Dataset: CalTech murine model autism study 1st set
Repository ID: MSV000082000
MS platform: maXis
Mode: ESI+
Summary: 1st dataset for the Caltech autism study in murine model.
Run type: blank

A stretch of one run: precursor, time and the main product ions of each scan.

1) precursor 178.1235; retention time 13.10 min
(178.1244 999) (160.0868 41) (153.9376 47) (133.1079 45) (119.0527 153)

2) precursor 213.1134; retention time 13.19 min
(213.1132 918) (195.1231 178) (172.1151 81) (170.1928 149) (131.0886 162) (130.0872 999) (112.0760 42) (111.0377 107) (87.0530 117) (84.0907 81) (83.0896 114)

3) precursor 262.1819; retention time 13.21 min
(262.1818 999) (245.1465 34) (228.8916 24) (220.1772 34) (210.0847 37) (206.1159 23) (202.1123 24) (192.8777 30) (190.0996 31) (189.0930 20) (165.8544 61) (148.8079 20) (147.0824 22) (135.0060 20) (132.9878 37) (116.9719 35) (115.9636 18) (80.9478 50)

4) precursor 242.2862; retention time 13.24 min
(242.2853 999) (233.8945 57) (208.1740 34) (199.2242 48) (184.8916 32) (182.2030 29) (177.9895 59) (174.0178 50) (158.9690 46) (134.9957 29) (106.9515 53) (82.9438 101)

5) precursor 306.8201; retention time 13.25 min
(305.3008 194) (305.1545 621) (266.2531 62) (251.8547 69) (238.0470 82) (214.9794 69) (203.1314 66) (198.8826 85) (191.0444 89) (179.0678 99) (165.1636 89) (156.9174 82) (140.9028 99) (138.9053 473) (135.0918 69) (127.0846 66) (103.9530 108) (90.9794 79) (87.9815 49) (82.9444 158) (80.9481 999)

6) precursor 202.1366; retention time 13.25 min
(202.1370 568) (179.9810 162) (166.8982 61) (162.8752 46) (161.9646 46) (161.1077 51) (142.0833 58) (135.9892 61) (128.1450 46) (122.0580 76) (120.0586 999) (82.9458 58) (80.9469 74)

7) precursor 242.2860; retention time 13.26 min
(242.2856 999) (231.8954 64) (197.0078 77) (179.9785 90) (173.0177 54) (161.1095 112) (156.9945 86) (97.1006 77)

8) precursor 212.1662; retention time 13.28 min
(212.1665 999) (183.1573 75) (171.1899 97) (170.1921 276) (157.0693 61) (154.0930 57) (131.0976 132) (130.0883 584) (129.0559 115) (127.9961 104)

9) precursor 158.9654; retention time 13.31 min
(158.9642 75) (114.0564 75) (90.9774 999)

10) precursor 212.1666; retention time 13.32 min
(212.1654 919) (210.1295 64) (170.1839 64) (168.2157 94) (132.0318 61) (131.0895 67) (130.0898 999) (83.0872 74) (82.9449 148)

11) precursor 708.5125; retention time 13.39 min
(708.5119 999) (705.9626 73) (705.4678 195) (705.4256 114) (665.4547 110) (664.5218 77) (664.4499 131) (663.4570 817) (608.3915 492) (607.3942 797) (552.3250 232) (551.3322 591) (497.2728 84) (496.2734 621) (495.2651 990) (495.1789 75) (440.2005 131) (439.2089 771) (397.0668 75) (383.1389 279) (342.8158 77) (327.0780 82) (303.0121 75) (271.1352 77) (251.0453 118) (231.0660 95) (218.9151 101) (80.9490 77)

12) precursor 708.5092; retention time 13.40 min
(708.5138 929) (706.4542 90) (705.4797 147) (705.4235 66) (704.9684 90) (701.5778 83) (665.4445 72) (664.4703 143) (664.4250 72) (663.4492 573) (608.4022 127) (607.3925 595) (587.7944 64) (551.3298 639) (512.9066 66) (497.2737 81) (496.2671 187) (495.2668 999) (487.8772 72) (440.2103 97) (439.2033 261) (384.1469 81) (383.1391 237) (327.0847 165) (307.1912 68) (226.9625 72) (220.9598 70) (152.0742 64)

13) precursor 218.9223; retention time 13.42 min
(217.1101 103) (201.1243 76) (177.1360 93) (176.9547 82) (138.0360 65) (136.9309 72) (136.0849 182) (135.1016 51) (90.9806 158) (82.9468 999) (80.9481 69)

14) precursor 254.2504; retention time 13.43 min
(254.2484 999) (212.2339 57) (184.8877 153) (173.1028 47) (171.9280 83) (170.9710 54) (170.9262 67) (156.0705 57) (149.0184 57) (148.0875 49) (138.9086 114) (137.0542 65) (111.1198 91) (97.1013 29) (80.9443 75)

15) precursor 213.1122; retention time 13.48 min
(196.1194 59) (179.1071 118) (131.9271 118) (131.0913 181) (130.0875 999) (98.9213 86)

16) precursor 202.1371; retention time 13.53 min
(202.1388 999) (185.1070 70) (177.9630 109) (173.1039 82) (128.1450 66) (120.0605 742) (82.9440 74)

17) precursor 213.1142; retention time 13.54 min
(213.1152 733) (211.2498 38) (173.0947 118) (171.1886 46) (163.8452 87) (156.0999 84) (146.0466 51) (131.0935 171) (130.0871 999) (127.0310 41) (98.1086 54) (96.9232 107)

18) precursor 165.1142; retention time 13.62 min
(165.1180 999) (148.0903 173) (124.0903 228) (120.0850 120) (110.0880 99) (80.9493 52)

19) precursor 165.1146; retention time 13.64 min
(165.1167 999) (148.0886 70) (125.0855 80) (124.0922 35) (123.9737 61) (96.9271 80) (83.0611 86)

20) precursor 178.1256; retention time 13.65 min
(178.1244 999) (135.0937 37) (133.9758 98) (101.9206 86) (91.0545 161)

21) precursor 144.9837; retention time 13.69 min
(144.9845 577) (135.8338 12) (133.9597 46) (131.9624 135) (123.9667 140) (121.9678 999) (117.9790 32) (103.9581 29) (80.9422 19)

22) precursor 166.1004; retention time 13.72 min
(166.1002 999) (149.0821 71) (136.9680 59) (124.0876 398) (107.9652 71)

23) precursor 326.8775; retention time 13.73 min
(324.1328 71) (302.8728 87) (300.0935 81) (286.9691 71) (286.9114 102) (285.1165 78) (283.2469 65) (281.9025 74) (270.9653 71) (269.0078 115) (265.0790 127) (263.8922 136) (261.9018 180) (258.8916 102) (251.9089 90) (243.8420 65) (232.8533 87) (211.8860 105) (210.8841 84) (190.9724 62) (159.9630 68) (159.0932 90) (158.9652 999) (109.1068 84) (107.9684 96) (90.9770 394) (84.0885 65) (82.9457 93)

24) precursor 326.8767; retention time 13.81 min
(325.3695 99) (325.3269 116) (325.1817 94) (296.1140 111) (286.9116 154) (286.8667 116) (279.9081 141) (270.1431 90) (267.0689 111) (261.9046 107) (233.9144 111) (200.9505 99) (198.9744 111) (197.0331 150) (193.8774 99) (192.8895 111) (192.0255 116) (190.9066 159) (190.8875 124) (158.9653 785) (158.0700 90) (151.0720 94) (148.0305 94) (137.0622 133) (135.0003 287) (115.9659 141) (90.9778 999) (80.9520 94)

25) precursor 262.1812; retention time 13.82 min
(262.1826 999) (260.1636 20) (238.8762 26) (238.0018 32) (228.8890 24) (226.1361 19) (221.1430 20) (219.1645 25) (215.0862 32) (212.0233 29) (200.8550 17) (192.9008 27) (189.1031 47) (161.1040 47) (158.9728 24) (153.8288 36) (146.0568 33) (136.9324 18) (135.0053 26) (134.0023 27) (122.0657 22) (110.0991 32) (90.9783 22)

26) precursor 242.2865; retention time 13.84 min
(242.2868 999) (227.1111 44) (199.2293 88) (184.8899 83) (176.0069 71) (160.9504 37) (133.0754 56) (85.1015 64) (80.9484 86)

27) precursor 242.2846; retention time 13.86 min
(242.2876 999) (203.0827 51) (201.9660 26) (199.9038 51) (184.8887 39) (158.9651 47)

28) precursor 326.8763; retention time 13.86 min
(325.1641 309) (325.1100 188) (286.9770 105) (284.9992 171) (281.8928 182) (278.9356 144) (268.9947 99) (265.1215 121) (264.8837 155) (261.8891 177) (260.9406 155) (251.9273 254) (238.8787 116) (233.9091 88) (229.1669 121) (223.0271 94) (215.0662 105) (209.0706 166) (208.9173 132) (207.1287 121) (199.9643 155) (193.8724 160) (158.9661 999) (148.9806 110) (137.0557 127) (135.0031 237) (90.9792 905) (80.9532 215)

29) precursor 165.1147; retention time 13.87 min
(165.1133 999) (148.9592 70) (148.0890 530) (147.0920 74) (144.0242 122) (136.1185 135) (124.0870 348) (83.0631 187)

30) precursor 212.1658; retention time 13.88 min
(212.1659 999) (170.1923 149) (153.0914 32) (130.0872 715) (129.0126 72) (97.1031 48) (96.9238 52) (84.0813 50)

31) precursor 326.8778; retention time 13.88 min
(325.3342 135) (325.2698 77) (284.9130 73) (267.0493 73) (261.8826 142) (237.1119 73) (232.8656 84) (231.1758 135) (215.0002 95) (210.8736 73) (208.8968 91) (197.0744 102) (192.8771 84) (188.1264 80) (185.1010 91) (184.1689 95) (176.1142 113) (171.1055 128) (162.0518 77) (161.0149 73) (158.9658 503) (155.0321 87) (137.0588 80) (135.0015 77) (116.9729 73) (102.0533 95) (90.9782 999) (80.9490 168)

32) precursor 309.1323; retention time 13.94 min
(309.1326 999) (307.1562 157) (290.0084 49) (268.2992 67) (251.2395 86) (245.1832 94) (242.9359 49) (239.1490 82) (230.1493 94) (221.1273 183) (211.0586 75) (209.0831 86) (200.8613 101) (183.9443 94) (172.9811 82) (162.9991 105) (161.0237 123) (140.9057 75) (123.0429 64) (107.9680 109) (104.9947 105) (90.9752 67) (82.9453 643) (82.9274 105) (80.9477 101)

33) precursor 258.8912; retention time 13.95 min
(257.1319 188) (251.9102 44) (218.1617 64) (216.1518 57) (208.8858 44) (203.1164 111) (200.9770 97) (191.9075 101) (190.9737 70) (190.0204 74) (159.0972 114) (90.9773 999) (81.0365 40) (80.9499 60)

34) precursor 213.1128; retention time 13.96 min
(213.1131 999) (195.1227 78) (170.1924 177) (153.1687 161) (131.0938 59) (130.0868 897) (130.0385 109) (129.0497 71) (90.9701 68)

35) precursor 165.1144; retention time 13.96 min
(165.1132 999) (124.0889 326) (122.0356 76) (120.0865 103) (98.9601 103) (80.9470 227)

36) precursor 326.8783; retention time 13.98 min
(325.3348 260) (325.1707 148) (325.0664 121) (324.9941 157) (304.9179 193) (284.9072 121) (284.2811 107) (265.9030 103) (256.8882 94) (245.8776 112) (243.8868 125) (233.9044 202) (215.8876 94) (212.8777 94) (206.9000 139) (203.8908 130) (191.9009 121) (190.9758 139) (189.0097 170) (178.1351 112) (178.0988 103) (158.9652 999) (156.8809 103) (143.0877 121) (134.0170 130) (118.9702 125) (90.9779 721) (80.9495 116)

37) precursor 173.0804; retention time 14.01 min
(173.0778 999) (131.9275 51) (81.0695 81)

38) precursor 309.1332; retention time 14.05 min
(309.1320 999) (307.2421 84) (307.1194 137) (286.1129 80) (270.2409 71) (268.7777 84) (268.2910 119) (252.9868 168) (252.1101 93) (240.9645 88) (232.9253 93) (229.0163 102) (191.0443 150) (172.0932 212) (161.0229 133) (142.9025 159) (140.9086 110) (138.9098 128) (137.1716 84) (136.0432 84) (135.0068 115) (134.0231 62) (106.9513 93) (97.1043 110) (92.9781 80) (90.9748 217) (82.9448 141) (80.9492 146)

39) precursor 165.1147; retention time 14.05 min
(165.1138 999) (148.0900 238) (141.0643 120) (125.0839 174) (124.0892 530) (124.0589 89) (123.0924 67) (122.0556 86) (107.0614 108) (80.9484 149)

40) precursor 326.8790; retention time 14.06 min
(325.1741 67) (325.0052 67) (320.8821 81) (302.8280 57) (291.0873 81) (287.9285 87) (287.1377 64) (284.9135 141) (281.8972 81) (279.9070 67) (262.8992 74) (261.8952 458) (260.9518 108) (256.8916 101) (256.1247 101) (253.1045 61) (243.8850 71) (231.8884 61) (220.8703 84) (217.8882 81) (203.9827 67) (197.0745 61) (190.9015 81) (186.2224 91) (158.9667 999) (135.0101 94) (132.9866 74) (90.9787 585)

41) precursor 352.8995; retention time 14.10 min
(351.1903 73) (351.1697 92) (312.9479 197) (306.9515 101) (295.2222 55) (285.1328 55) (284.0218 133) (282.9772 115) (252.8763 50) (247.1254 101) (239.0628 73) (233.1052 105) (226.9544 298) (222.9717 92) (219.0633 105) (218.9184 170) (218.8588 82) (216.9851 96) (216.9243 999) (179.0294 92) (158.9720 165) (155.1073 73) (123.0485 115) (90.9778 518) (87.9877 101) (80.9490 362)

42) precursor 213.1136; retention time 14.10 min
(213.1137 920) (172.9680 87) (172.2016 55) (170.1878 67) (156.0848 153) (130.0878 999) (128.1102 130) (113.0321 145) (83.0853 110)

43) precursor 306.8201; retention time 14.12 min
(305.3092 169) (305.1587 999) (247.0546 78) (238.9485 88) (238.9060 67) (226.2203 74) (200.8636 138) (191.0460 60) (190.9677 81) (177.0222 64) (170.0319 88) (140.9047 254) (138.9078 226) (128.9554 81) (90.9775 85) (82.9472 194) (80.9496 402)

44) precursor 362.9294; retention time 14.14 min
(361.2278 182) (361.1431 179) (320.9805 125) (319.1427 57) (305.1463 101) (305.0591 51) (303.1166 159) (295.9583 78) (295.0871 105) (292.9336 67) (262.1850 115) (247.1293 74) (245.7953 44) (243.9552 111) (242.8248 71) (232.9765 115) (232.8836 78) (227.0612 84) (226.9530 999) (220.9599 74) (196.8616 74) (158.9620 95) (158.9323 88) (157.9966 78) (91.9819 71) (90.9768 74) (82.9422 44) (80.9484 115)

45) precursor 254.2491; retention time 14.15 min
(254.2500 999) (235.1256 64) (212.2417 218) (191.7791 61) (139.1499 115) (138.9088 93) (125.1341 106) (97.1054 58) (95.0891 99) (80.9507 86)

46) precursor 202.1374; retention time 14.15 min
(202.1373 855) (179.9775 83) (179.9573 45) (177.9797 166) (170.0891 42) (162.1051 121) (161.9784 57) (150.9757 68) (149.9900 64) (142.0892 144) (133.9592 83) (132.9945 64) (128.1435 106) (122.0549 87) (120.0582 999) (82.9452 49)

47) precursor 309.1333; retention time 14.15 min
(309.1320 999) (307.1592 122) (263.9733 63) (248.9302 53) (242.9019 89) (237.1162 66) (184.8934 106) (142.8981 86) (140.9044 116) (124.1213 119) (82.9461 195) (80.9488 265)

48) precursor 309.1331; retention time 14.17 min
(309.1304 999) (307.1575 142) (307.1356 118) (292.1572 97) (286.7838 45) (269.0009 52) (268.2961 73) (265.1471 94) (247.1129 49) (236.1090 59) (213.0123 97) (193.0870 125) (184.8852 59) (181.9416 52) (181.0764 55) (174.9204 90) (151.0768 76) (140.9018 163) (138.9069 104) (137.0953 101) (123.0819 111) (90.9784 97) (82.9460 139) (80.9501 312)

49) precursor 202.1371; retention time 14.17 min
(202.1380 999) (198.0065 120) (186.1538 115) (177.9884 120) (160.1078 125) (155.9749 115) (150.9746 120) (147.0793 86) (144.0889 106) (136.0537 53) (136.0328 110) (135.0050 192) (133.9773 125) (122.0514 86) (121.9670 53) (121.0562 91) (120.0584 643) (115.9808 120) (113.0839 154) (82.9458 159)

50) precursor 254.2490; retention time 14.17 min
(254.2526 999) (215.1228 64) (212.8116 68) (212.2370 132) (207.0346 41) (198.1586 85) (195.2034 71) (192.9637 95) (183.0812 54) (179.0670 68) (138.9061 58) (132.0571 105) (115.9659 91)

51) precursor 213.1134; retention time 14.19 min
(213.1104 696) (195.1345 76) (195.0889 65) (191.2458 62) (191.1120 83) (172.9560 76) (170.1922 561) (131.0887 100) (130.0879 999) (128.1454 96) (84.0892 79) (83.0834 90)
